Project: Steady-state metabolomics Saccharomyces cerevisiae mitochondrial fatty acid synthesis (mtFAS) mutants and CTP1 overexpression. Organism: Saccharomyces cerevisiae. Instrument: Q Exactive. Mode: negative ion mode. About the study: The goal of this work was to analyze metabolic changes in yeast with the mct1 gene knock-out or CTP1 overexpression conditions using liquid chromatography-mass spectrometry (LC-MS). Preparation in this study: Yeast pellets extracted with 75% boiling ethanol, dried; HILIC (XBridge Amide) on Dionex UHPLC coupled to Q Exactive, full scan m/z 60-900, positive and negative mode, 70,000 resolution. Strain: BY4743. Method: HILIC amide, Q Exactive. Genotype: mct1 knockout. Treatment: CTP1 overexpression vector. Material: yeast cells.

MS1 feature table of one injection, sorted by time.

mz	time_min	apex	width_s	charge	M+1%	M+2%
684.420	1.90	1.7e6	2	-	-	-
286.185	1.90	1.5e6	2	-	-	-
641.406	1.90	6.9e6	2	-	-	-
261.016	1.90	5.2e6	5	-	-	-
445.187	1.90	4.8e6	3	1	42	-
165.056	1.90	4.2e6	3	-	-	-
433.012	1.90	3.6e6	10	-	-	-
213.186	1.90	3.3e6	3	-	-	-
285.083	1.90	2.4e6	4	-	-	-
249.150	1.90	2.4e6	4	-	-	-
491.192	1.90	2.0e6	3	-	-	-
506.203	1.90	2.0e6	4	-	-	-
509.202	1.90	1.7e6	3	-	-	-
470.182	1.91	4.2e6	2	-	-	-
91.056	1.91	3.2e6	4	-	-	-
309.171	1.91	2.2e6	3	-	-	-
727.443	1.91	2.1e6	3	-	-	-
488.192	1.91	1.9e6	4	-	-	-
196.135	1.91	1.7e6	2	-	-	-
433.317	1.91	1.7e6	7	-	-	-
417.286	1.91	1.6e6	5	-	-	-
163.040	1.91	5.1e6	4	-	-	-
229.044	1.91	2.3e6	4	-	-	-
114.020	1.91	1.5e6	12	-	-	-
239.069	1.91	1.5e6	4	-	-	-
639.404	1.92	3.7e6	4	-	-	-
133.057	1.92	1.5e6	12	-	-	-
82.030	1.92	4.4e6	5	-	-	-
121.029	1.93	2.6e6	3	-	-	-
232.084	1.93	1.5e6	3	-	-	-
614.378	1.93	5.6e6	3	-	-	-
419.302	1.93	1.9e6	6	-	-	-
134.895	1.94	6.5e6	1	-	-	-
132.021	1.94	3.4e6	4	-	-	-
145.016	1.94	2.1e6	4	-	-	-
136.016	1.94	1.6e6	14	-	-	-
209.058	1.94	1.5e6	8	-	-	-
187.134	1.94	2.4e6	3	-	-	-
404.257	1.94	2.1e6	2	-	-	-
225.062	1.94	6.7e6	4	-	-	-
295.228	1.94	5.3e6	6	1	23	-
355.168	1.94	5.1e6	3	1	18	-
421.156	1.94	3.7e6	3	1	26	36
331.016	1.94	3.6e6	4	-	-	-
323.223	1.94	2.4e6	4	-	-	-
284.974	1.94	2.3e6	5	-	-	-
429.301	1.94	2.2e6	3	-	-	-
386.182	1.94	2.0e6	7	-	-	-
156.032	1.95	1.5e6	4	-	-	-
403.189	1.95	8.4e6	3	1	21	-
149.010	1.95	6.0e6	3	-	-	-
457.151	1.95	2.7e6	3	-	-	-
166.041	1.96	1.7e6	4	-	-	-
167.037	1.96	1.5e6	6	-	-	-
147.032	1.96	7.1e6	1	-	-	-
82.030	1.96	4.9e6	2	-	-	-
82.041	1.96	4.7e6	4	-	-	-
117.021	1.96	3.9e6	4	-	-	-
99.020	1.96	3.6e6	4	-	-	-
141.021	1.96	3.1e6	4	-	-	-
186.042	1.96	2.6e6	5	-	-	-
171.032	1.96	2.1e6	8	-	-	-
174.042	1.96	2.1e6	3	-	-	-
97.005	1.96	2.0e6	6	-	-	-
176.998	1.96	2.0e6	6	-	-	-
198.042	1.96	1.9e6	8	-	-	-
133.016	1.96	1.8e6	1	-	-	-
189.042	1.96	1.7e6	13	-	-	-
108.040	1.97	2.3e6	6	-	-	-
185.155	1.97	5.9e6	3	-	-	-
255.197	1.97	2.6e6	6	-	-	-
343.285	1.97	1.8e6	5	-	-	-
223.061	1.97	7.4e6	3	1	11	-
441.338	1.97	5.5e6	4	1	37	-
158.061	1.97	4.9e6	2	-	-	-
226.007	1.97	2.9e6	2	-	-	-
179.072	1.97	2.7e6	4	-	-	-
339.150	1.97	1.7e6	3	-	-	-
136.892	1.98	1.0e7	3	-	-	-
234.001	1.98	6.3e6	1	-	-	-
135.971	1.98	4.5e6	1	-	-	-
358.993	1.98	4.1e6	4	1	24	-
215.165	1.98	4.1e6	2	-	-	-
126.905	1.98	3.5e6	2	-	-	-
173.119	1.98	2.8e6	4	-	-	-
227.005	1.98	2.4e6	2	-	-	-
256.192	1.98	2.0e6	3	-	-	-
197.155	1.98	1.5e6	5	-	-	-
296.119	1.98	2.4e6	5	-	-	-
326.094	1.99	7.7e6	5	1	23	-
121.030	1.99	3.1e6	2	-	-	-
202.088	1.99	1.8e6	3	-	-	-
82.030	1.99	4.0e6	1	-	-	-
443.317	1.99	1.8e6	5	-	-	-
239.069	2.00	2.0e6	1	-	-	-
89.007	2.01	4.2e6	4	-	-	-
121.030	2.01	4.1e6	2	-	-	-
374.115	2.01	2.5e6	3	-	-	-
183.139	2.01	1.6e6	6	-	-	-
585.344	2.01	7.7e6	3	1	37	-
